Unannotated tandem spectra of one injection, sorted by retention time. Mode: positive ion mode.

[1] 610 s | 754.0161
734.002|28 284.814|18 203.127|18 117.091|20 87.044|100

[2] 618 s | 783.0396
781.187|100 374.099|21 361.032|18 360.034|20 358.068|24 357.069|44 356.068|33 355.072|21 319.211|24 229.143|22 225.062|19 203.129|33 145.086|17 87.044|89

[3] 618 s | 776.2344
445.120|12 429.088|25 372.100|15 371.102|39 360.030|12 359.029|40 357.068|18 356.071|45 355.069|100 299.063|44 297.081|13 285.011|19 281.050|13 223.063|33

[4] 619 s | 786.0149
786.018|100 784.186|19 783.867|5 783.537|5 783.186|25 782.190|10 261.173|5 145.087|4 87.045|25

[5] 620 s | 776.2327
429.091|20 371.102|29 359.029|32 357.066|21 356.071|37 355.069|100 341.018|12 300.065|10 299.062|44 297.084|11 285.010|17 281.051|12 223.064|37 167.057|10

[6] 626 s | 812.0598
261.168|11 233.176|12 203.128|59 200.122|14 157.125|11 145.085|11 117.091|19 87.044|100 81.032|11

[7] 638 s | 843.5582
843.559|100 841.585|6 841.229|4 841.066|5 203.128|12 200.123|6 145.088|4 87.044|14

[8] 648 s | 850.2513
445.122|14 429.087|21 415.040|9 372.101|17 371.103|41 359.030|28 357.067|21 356.071|34 355.069|100 300.062|9 299.060|30 285.009|15 281.052|12 223.063|28

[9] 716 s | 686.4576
686.455|100 671.122|6 226.950|20 175.132|6 162.998|9 158.966|8 87.043|23

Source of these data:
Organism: Mus musculus
MS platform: maXis
Preparation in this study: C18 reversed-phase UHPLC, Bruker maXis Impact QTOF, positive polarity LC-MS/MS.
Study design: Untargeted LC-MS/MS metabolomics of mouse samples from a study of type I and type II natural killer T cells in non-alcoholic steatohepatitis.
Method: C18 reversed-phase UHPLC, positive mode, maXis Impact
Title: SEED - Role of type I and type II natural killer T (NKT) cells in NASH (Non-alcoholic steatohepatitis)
